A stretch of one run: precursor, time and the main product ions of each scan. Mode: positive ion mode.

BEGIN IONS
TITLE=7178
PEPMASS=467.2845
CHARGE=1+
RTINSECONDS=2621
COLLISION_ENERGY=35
449.2598 100
146.9550 49
190.9681 48
438.9862 43
235.0677 33
305.0094 30
287.1937 26
248.8493 25
292.8724 22
247.1121 19
334.8594 18
269.1956 17
204.9500 17
279.0283 17
450.1465 10
391.2668 7
453.4002 7
431.3908 7
409.2683 6
378.2241 6
434.0603 6
383.1708 6
END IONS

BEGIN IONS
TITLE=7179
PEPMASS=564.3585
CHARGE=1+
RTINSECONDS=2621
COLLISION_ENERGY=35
547.1902 100
548.2520 31
473.1901 17
474.3375 5
END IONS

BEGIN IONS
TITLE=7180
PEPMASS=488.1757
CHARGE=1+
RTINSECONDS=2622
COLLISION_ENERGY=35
471.5546 100
307.9578 99
306.9233 88
327.2051 79
470.8481 38
289.0058 28
162.8716 21
289.9975 20
459.2680 17
369.3239 15
445.2682 14
337.8459 13
453.2019 12
309.3601 11
163.9046 9
357.3415 9
293.1195 9
234.8956 8
335.1084 8
404.2279 6
282.9861 6
144.8979 5
END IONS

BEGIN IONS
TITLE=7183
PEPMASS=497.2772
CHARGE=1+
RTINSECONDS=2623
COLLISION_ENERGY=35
479.3615 100
147.0516 44
234.9384 41
190.9935 40
455.0548 23
453.3442 19
278.8724 15
322.9693 13
379.2430 7
437.1708 6
411.1650 6
314.1811 5
189.1873 4
END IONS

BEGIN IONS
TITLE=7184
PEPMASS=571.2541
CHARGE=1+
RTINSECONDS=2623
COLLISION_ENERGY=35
553.3078 100
554.3364 4
534.9300 4
END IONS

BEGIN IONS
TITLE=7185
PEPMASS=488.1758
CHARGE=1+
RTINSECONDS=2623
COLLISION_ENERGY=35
471.5503 100
327.1820 67
307.9172 56
306.8939 49
162.8866 29
288.7392 26
335.1713 21
369.2180 14
445.1577 14
289.9646 13
309.0535 13
422.9191 13
453.2367 12
272.0017 8
461.2027 7
459.2553 6
367.2324 6
163.9547 5
419.2520 5
407.7378 5
458.3276 5
429.3757 5
END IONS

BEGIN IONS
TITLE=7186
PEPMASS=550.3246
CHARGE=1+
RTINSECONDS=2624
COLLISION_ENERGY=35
499.1381 100
498.2800 42
457.1607 6
497.0922 6
END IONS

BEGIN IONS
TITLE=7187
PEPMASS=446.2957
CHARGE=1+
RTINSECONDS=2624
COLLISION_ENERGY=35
429.1736 100
END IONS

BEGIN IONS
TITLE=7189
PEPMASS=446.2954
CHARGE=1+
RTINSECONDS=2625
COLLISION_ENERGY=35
429.1611 100
END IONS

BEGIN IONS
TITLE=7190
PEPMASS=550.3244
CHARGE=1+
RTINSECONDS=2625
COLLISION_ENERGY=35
499.1675 100
498.2646 95
497.5466 23
457.0907 7
456.0117 6
193.0120 4
235.1105 4
237.1182 4
END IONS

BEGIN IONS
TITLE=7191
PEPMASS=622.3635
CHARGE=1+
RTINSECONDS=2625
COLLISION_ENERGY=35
605.1769 100
587.3132 10
END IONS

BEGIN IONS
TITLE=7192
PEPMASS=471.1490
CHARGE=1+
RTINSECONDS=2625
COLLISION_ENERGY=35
454.4361 100
428.2923 58
425.2652 50
449.8209 32
319.7241 19
448.3517 18
309.2350 17
398.2194 16
290.1509 15
357.1433 13
453.3611 13
322.2797 12
457.3798 12
427.3332 12
310.2333 12
315.3646 12
310.9654 12
150.9283 11
367.2853 10
338.0397 9
233.2273 9
182.1312 9
END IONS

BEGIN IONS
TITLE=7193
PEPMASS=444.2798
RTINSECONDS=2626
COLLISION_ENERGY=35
399.1717 100
353.0132 34
234.9685 21
147.0348 18
278.9891 14
190.8666 12
297.1598 5
323.0742 5
352.3918 5
END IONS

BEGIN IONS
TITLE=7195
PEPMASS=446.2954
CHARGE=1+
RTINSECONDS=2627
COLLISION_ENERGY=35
430.1860 100
429.3770 40
END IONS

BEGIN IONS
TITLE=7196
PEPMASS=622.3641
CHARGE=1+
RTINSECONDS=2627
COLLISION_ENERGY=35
605.1612 100
587.2930 10
END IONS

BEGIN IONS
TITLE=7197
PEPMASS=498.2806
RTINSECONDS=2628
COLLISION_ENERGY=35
480.1258 100
147.0280 41
456.0414 23
191.0305 21
147.9791 19
192.0417 17
481.0497 15
235.0254 14
236.0838 13
462.1185 13
323.8651 10
366.9246 9
455.2242 7
365.1120 6
331.2821 6
279.8512 6
454.2580 5
452.3346 5
317.3046 4
323.0713 4
416.9131 4
END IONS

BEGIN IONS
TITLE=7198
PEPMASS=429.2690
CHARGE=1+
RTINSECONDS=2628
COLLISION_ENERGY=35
411.1461 100
147.1073 46
341.0165 43
165.1800 37
265.1383 24
369.1516 19
308.8445 19
399.1526 19
177.2021 18
384.9821 18
414.3583 14
192.9783 14
132.9699 12
232.9028 11
270.0485 11
205.1539 10
387.6811 10
401.0589 9
296.8321 8
415.2870 8
386.6548 8
253.2576 6
END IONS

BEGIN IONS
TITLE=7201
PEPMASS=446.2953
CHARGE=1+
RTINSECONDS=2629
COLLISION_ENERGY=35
430.0924 100
END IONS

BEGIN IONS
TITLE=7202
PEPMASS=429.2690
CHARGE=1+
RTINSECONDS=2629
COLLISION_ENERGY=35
147.0185 100
177.0711 84
132.9862 68
385.2512 66
265.0144 52
221.0857 30
309.0625 26
341.2668 25
278.7397 19
297.0738 18
353.2129 17
233.1130 17
190.7835 17
410.9593 16
340.3476 8
252.9166 8
305.1046 8
338.7495 7
322.9660 6
351.0800 6
411.6793 6
174.8696 5
END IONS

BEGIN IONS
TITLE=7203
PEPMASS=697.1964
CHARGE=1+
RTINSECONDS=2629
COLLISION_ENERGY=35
565.0831 100
271.0786 77
433.0317 38
403.1121 17
END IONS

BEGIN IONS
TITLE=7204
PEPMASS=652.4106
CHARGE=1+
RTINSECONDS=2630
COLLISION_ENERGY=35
635.2318 100
END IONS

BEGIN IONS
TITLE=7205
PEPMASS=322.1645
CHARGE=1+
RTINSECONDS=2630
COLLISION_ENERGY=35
187.9906 100
134.9886 35
171.9335 27
304.2287 26
147.1696 26
127.9404 18
286.1459 10
260.1929 9
190.1137 8
218.1792 4
END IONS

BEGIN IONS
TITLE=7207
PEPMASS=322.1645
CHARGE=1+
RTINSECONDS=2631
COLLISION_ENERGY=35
187.9954 100
304.1640 29
146.9610 26
135.0855 24
171.9120 24
127.9948 21
286.1905 8
190.0254 7
260.2009 5
218.0403 4
END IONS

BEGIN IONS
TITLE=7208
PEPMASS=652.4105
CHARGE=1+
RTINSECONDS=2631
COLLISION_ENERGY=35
635.1748 100
END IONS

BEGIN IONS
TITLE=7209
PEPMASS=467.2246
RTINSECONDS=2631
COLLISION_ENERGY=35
305.0085 100
449.1386 45
269.2389 22
287.2766 19
431.1527 11
346.2549 6
215.1711 5
300.9887 4
END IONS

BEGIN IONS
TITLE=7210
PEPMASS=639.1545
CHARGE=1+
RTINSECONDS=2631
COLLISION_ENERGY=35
301.0782 100
286.0777 7
463.0772 5
END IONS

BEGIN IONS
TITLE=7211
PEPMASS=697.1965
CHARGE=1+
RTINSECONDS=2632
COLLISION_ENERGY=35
565.0427 100
271.0601 86
433.0743 30
403.0978 21
565.9885 12
END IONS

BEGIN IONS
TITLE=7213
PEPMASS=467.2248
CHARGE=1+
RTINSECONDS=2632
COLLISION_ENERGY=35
305.2066 100
449.3322 72
269.1260 30
251.1531 18
287.2747 14
431.2744 12
408.9488 8
421.2374 8
377.1773 7
202.2291 7
401.1600 6
233.2394 6
434.7802 6
300.9458 5
441.8569 5
413.0898 5
315.2254 5
293.8232 4
241.0620 4
452.0360 4
END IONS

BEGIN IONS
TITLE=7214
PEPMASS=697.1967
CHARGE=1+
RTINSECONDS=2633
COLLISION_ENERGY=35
565.0353 100
271.0882 93
433.0195 31
403.1014 21
566.0523 15
272.2042 6
434.0862 4
END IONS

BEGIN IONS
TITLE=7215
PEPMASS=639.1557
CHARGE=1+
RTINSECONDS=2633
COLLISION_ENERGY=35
301.1129 100
286.1318 8
463.1071 6
END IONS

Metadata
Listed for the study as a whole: Petroselinum crispum, blank sample
Mass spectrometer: LTQ-FT (Thermo Fisher Scientific)
Sample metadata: organism: Petroselinum crispum; treatment: greenhouse grown; cultivar: Paramount; tissue: shoot
Study: LC-MS analysis of parsley
Repository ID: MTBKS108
